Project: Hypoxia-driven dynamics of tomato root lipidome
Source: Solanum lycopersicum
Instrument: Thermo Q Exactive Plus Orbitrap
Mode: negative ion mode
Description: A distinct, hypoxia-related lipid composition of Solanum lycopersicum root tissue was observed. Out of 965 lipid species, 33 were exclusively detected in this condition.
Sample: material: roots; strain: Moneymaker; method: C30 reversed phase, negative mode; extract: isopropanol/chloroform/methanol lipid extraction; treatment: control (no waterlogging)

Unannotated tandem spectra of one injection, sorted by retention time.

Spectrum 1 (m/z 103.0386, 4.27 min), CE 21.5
57.0331:80 59.0122:13 75.9709:11 99.9242:14 100.9246:100 103.0387:50

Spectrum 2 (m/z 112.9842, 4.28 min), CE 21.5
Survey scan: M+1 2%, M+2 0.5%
68.9943:100 69.3360:4 112.9842:10

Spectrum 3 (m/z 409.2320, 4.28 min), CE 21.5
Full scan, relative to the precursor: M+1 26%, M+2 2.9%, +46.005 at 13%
163.0325:100

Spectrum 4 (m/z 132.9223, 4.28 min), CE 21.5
100.9323:10 115.9194:100 116.9195:5 132.9222:19

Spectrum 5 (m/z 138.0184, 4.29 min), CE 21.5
76.0877:3 108.0205:13 111.0073:10 138.0184:100

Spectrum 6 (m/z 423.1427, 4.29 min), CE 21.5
99.9244:58 100.9244:31 100.9319:13 101.9324:8 115.9194:28 116.9192:18 144.9227:33 145.9226:17 147.9451:8 163.0327:9 241.0439:7 378.1450:100

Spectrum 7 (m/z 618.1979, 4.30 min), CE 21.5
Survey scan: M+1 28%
112.9842:23 163.0325:100 164.0360:20 165.9782:43

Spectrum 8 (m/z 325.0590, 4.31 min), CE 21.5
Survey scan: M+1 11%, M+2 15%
161.0165:2 162.0246:30 163.0325:12 307.2219:3 325.0588:100

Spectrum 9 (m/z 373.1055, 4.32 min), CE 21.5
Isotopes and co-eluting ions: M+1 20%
163.0326:100 209.0637:82 313.2210:8 373.1055:45

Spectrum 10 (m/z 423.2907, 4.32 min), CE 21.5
99.9243:21 100.9243:12 100.9320:7 115.9193:12 116.9193:6 144.9223:13 145.9221:7 163.0331:2 241.0437:5 259.0526:3 378.1447:39 423.2908:100

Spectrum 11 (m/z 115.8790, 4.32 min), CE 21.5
70.0545:21 99.9243:100 115.8768:5

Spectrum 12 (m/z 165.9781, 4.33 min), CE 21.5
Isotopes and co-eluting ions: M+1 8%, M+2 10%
134.0056:1 165.9781:100

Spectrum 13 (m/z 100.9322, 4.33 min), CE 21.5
83.9295:1 100.9322:100

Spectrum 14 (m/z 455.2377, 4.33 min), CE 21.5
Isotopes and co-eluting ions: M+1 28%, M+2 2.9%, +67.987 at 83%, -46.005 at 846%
69.0790:7 69.0831:28 163.0325:100 409.2317:23 410.1496:4

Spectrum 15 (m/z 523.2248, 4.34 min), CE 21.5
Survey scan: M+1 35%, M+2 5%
68.9942:10 112.9842:100

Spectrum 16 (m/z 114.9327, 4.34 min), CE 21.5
68.9943:8 97.9300:9 99.9243:87 114.9327:100

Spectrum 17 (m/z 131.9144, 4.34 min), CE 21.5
99.9242:7 100.9323:6 115.9194:100

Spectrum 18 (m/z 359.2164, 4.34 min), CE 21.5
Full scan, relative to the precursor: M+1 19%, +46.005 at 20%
55.0255:2 141.0911:3 147.0550:4 162.0255:4 163.0325:39 201.0108:2 307.9250:3 331.2213:21 338.3325:2 359.2166:100

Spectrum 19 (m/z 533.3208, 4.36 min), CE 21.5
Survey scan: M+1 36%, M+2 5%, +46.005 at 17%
163.0325:100

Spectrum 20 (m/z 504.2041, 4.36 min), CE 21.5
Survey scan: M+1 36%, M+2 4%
69.0156:9 165.9781:100

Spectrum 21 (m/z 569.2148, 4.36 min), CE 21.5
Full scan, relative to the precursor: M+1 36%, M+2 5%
100.9321:17 115.9193:47 158.9745:100 163.0327:31 533.3241:7

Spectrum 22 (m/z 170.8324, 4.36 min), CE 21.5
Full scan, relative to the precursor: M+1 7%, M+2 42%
91.0222:1 109.0642:1 127.0753:9 127.1115:1 150.9575:1 170.8323:100

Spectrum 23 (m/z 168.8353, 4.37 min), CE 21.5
71.0486:3 97.0641:2 125.0594:4 125.0959:38 134.8640:2 168.8353:100

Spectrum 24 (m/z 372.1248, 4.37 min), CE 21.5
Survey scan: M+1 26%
99.9244:51 100.9321:14 115.9194:38 116.9273:6 144.9224:40 163.0325:8 327.1272:100

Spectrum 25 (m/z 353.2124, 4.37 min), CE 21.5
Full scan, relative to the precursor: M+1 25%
70.3163:3 70.3205:5 177.0921:1 347.9455:1 353.2123:100

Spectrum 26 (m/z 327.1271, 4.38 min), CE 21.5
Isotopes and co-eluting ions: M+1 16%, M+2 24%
75.0071:1 99.9248:2 115.9193:2 116.9272:11 163.0332:1 283.1372:2 315.1252:1 327.1271:100

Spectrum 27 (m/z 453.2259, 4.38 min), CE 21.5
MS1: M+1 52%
68.9941:11 112.9843:100 115.9192:7

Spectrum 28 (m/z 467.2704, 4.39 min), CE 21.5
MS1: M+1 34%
51.9172:1 51.9199:6 69.0009:1 69.0051:3 146.0475:12 467.2704:100

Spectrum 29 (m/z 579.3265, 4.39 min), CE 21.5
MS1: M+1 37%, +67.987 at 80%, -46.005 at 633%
163.0325:100 533.3190:11

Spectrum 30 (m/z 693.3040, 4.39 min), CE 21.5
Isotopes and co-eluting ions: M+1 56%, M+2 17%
68.9429:15 100.9322:20 115.9194:48 158.9745:100
